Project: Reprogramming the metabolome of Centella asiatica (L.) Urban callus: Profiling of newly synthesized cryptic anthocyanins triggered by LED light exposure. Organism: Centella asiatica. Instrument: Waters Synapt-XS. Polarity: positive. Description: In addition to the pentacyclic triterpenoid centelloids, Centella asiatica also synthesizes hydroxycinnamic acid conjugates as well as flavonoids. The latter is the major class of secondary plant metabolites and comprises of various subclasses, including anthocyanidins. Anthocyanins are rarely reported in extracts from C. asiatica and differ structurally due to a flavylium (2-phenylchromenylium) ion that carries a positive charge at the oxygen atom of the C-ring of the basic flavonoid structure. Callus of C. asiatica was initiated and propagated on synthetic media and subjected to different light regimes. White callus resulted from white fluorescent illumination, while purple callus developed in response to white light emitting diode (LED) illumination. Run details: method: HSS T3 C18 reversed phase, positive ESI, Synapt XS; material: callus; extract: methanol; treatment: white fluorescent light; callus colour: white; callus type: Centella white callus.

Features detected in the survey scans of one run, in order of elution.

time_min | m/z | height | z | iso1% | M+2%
9.65 | 691.288 | 3.1e2 | - | - | -
9.65 | 548.681 | 2.3e2 | - | - | -
9.66 | 598.304 | 3.5e2 | - | - | -
9.66 | 293.213 | 2.4e2 | - | - | -
9.67 | 548.170 | 4.8e2 | 1 | 27 | -
9.67 | 505.163 | 3.8e2 | - | - | -
9.67 | 689.314 | 2.9e2 | - | - | -
9.67 | 412.269 | 2.4e2 | - | - | -
9.67 | 465.180 | 2.4e2 | - | - | -
9.67 | 431.270 | 5.1e2 | 2 | 43 | -
9.67 | 720.348 | 4.1e2 | - | - | -
9.67 | 505.177 | 2.4e2 | - | - | -
9.68 | 861.534 | 2.8e2 | 1 | 66 | -
9.68 | 688.309 | 6.7e2 | - | - | -
9.68 | 861.547 | 3.5e2 | - | - | -
9.68 | 287.083 | 3.2e2 | - | - | -
9.68 | 548.682 | 2.2e2 | 2 | 59 | -
9.69 | 751.354 | 2.8e2 | - | - | -
9.69 | 449.154 | 2.2e2 | - | - | -
9.69 | 187.146 | 2.4e2 | - | - | -
9.70 | 750.350 | 5.8e2 | - | - | -
9.70 | 451.148 | 2.5e2 | - | - | -
9.70 | 889.284 | 2.4e2 | 1 | 33 | -
9.70 | 354.316 | 3.3e2 | - | - | -
9.70 | 747.251 | 3.2e2 | - | - | -
9.70 | 231.096 | 2.6e2 | - | - | -
9.70 | 548.667 | 2.5e2 | - | - | -
9.71 | 729.239 | 5.9e2 | - | - | -
9.71 | 442.225 | 4.9e2 | - | - | -
9.71 | 411.128 | 3.0e2 | - | - | -
9.71 | 429.146 | 2.6e2 | - | - | -
9.71 | 407.135 | 2.3e2 | - | - | -
9.71 | 457.205 | 3.8e2 | - | - | -
9.71 | 219.121 | 3.4e2 | - | - | -
9.71 | 691.337 | 3.2e2 | - | - | -
9.72 | 401.215 | 4.9e2 | - | - | -
9.72 | 452.264 | 3.7e2 | - | - | -
9.72 | 419.211 | 2.9e2 | - | - | -
9.73 | 531.203 | 6.6e2 | 1 | 37 | -
9.73 | 200.008 | 2.4e2 | - | - | -
9.75 | 720.336 | 6.2e2 | - | - | -
9.75 | 721.351 | 2.9e2 | 1 | 36 | -
9.76 | 588.193 | 2.4e2 | - | - | -
9.77 | 484.174 | 2.6e2 | - | - | -
9.77 | 247.190 | 4.1e2 | - | - | -
9.77 | 423.133 | 4.6e2 | - | - | -
9.77 | 224.149 | 3.3e2 | - | - | -
9.77 | 569.182 | 3.2e2 | - | - | -
9.77 | 537.177 | 3.1e2 | - | - | -
9.77 | 339.153 | 2.8e2 | - | - | -
9.78 | 484.306 | 3.2e2 | - | - | -
9.78 | 484.287 | 2.8e2 | 1 | 42 | -
9.78 | 505.171 | 2.8e2 | - | - | -
9.78 | 401.203 | 2.2e2 | - | - | -
9.78 | 484.299 | 3.4e2 | - | - | -
9.79 | 690.326 | 6.8e2 | 1 | 42 | -
9.79 | 883.250 | 3.5e2 | 1 | 28 | -
9.79 | 882.897 | 2.4e2 | 3 | 87 | -
9.79 | 617.203 | 7.4e2 | - | - | -
9.79 | 617.224 | 7.0e2 | - | - | -
9.79 | 389.199 | 2.5e2 | - | - | -
9.80 | 341.195 | 2.5e2 | - | - | -
9.80 | 487.170 | 2.2e2 | - | - | -
9.80 | 343.151 | 6.2e2 | - | - | -
9.80 | 437.150 | 5.6e2 | 1 | 27 | -
9.80 | 325.137 | 3.0e2 | - | - | -
9.80 | 618.203 | 2.6e2 | - | - | -
9.80 | 618.223 | 2.5e2 | - | - | -
9.80 | 812.443 | 2.4e2 | - | - | -
9.80 | 617.335 | 2.2e2 | - | - | -
9.81 | 481.158 | 2.4e2 | - | - | -
9.82 | 452.294 | 5.0e2 | 1 | 35 | -
9.82 | 452.304 | 3.4e2 | - | - | -
9.82 | 660.259 | 3.1e2 | - | - | -
9.82 | 812.425 | 2.2e2 | - | - | -
9.82 | 163.056 | 2.8e2 | - | - | -
9.82 | 341.183 | 2.4e2 | - | - | -
9.82 | 195.085 | 5.8e2 | - | - | -
9.82 | 504.258 | 3.3e2 | - | - | -
9.83 | 353.174 | 4.4e2 | 1 | 37 | -
9.83 | 371.196 | 2.2e2 | - | - | -
9.83 | 659.269 | 7.3e2 | 1 | 45 | -
9.83 | 861.362 | 3.3e2 | - | - | -
9.83 | 720.340 | 4.7e2 | 1 | 48 | -
9.83 | 371.186 | 2.7e2 | - | - | -
9.83 | 622.278 | 2.5e2 | - | - | -
9.84 | 354.323 | 2.4e2 | - | - | -
9.84 | 365.217 | 5.8e2 | - | - | -
9.85 | 434.245 | 6.0e2 | 1 | 36 | -
9.85 | 326.173 | 3.6e2 | - | - | -
9.85 | 224.151 | 2.8e2 | - | - | -
9.85 | 533.250 | 3.3e2 | 1 | 33 | -
9.85 | 535.165 | 3.2e2 | - | - | -
9.85 | 341.171 | 3.0e2 | 1 | 27 | -
9.85 | 439.201 | 7.2e2 | - | - | -
9.85 | 399.203 | 3.7e2 | - | - | -
9.85 | 608.430 | 3.2e2 | - | - | -
9.86 | 624.290 | 6.6e2 | 1 | 37 | -
9.86 | 200.008 | 2.4e2 | - | - | -
9.86 | 629.274 | 3.4e2 | - | - | -
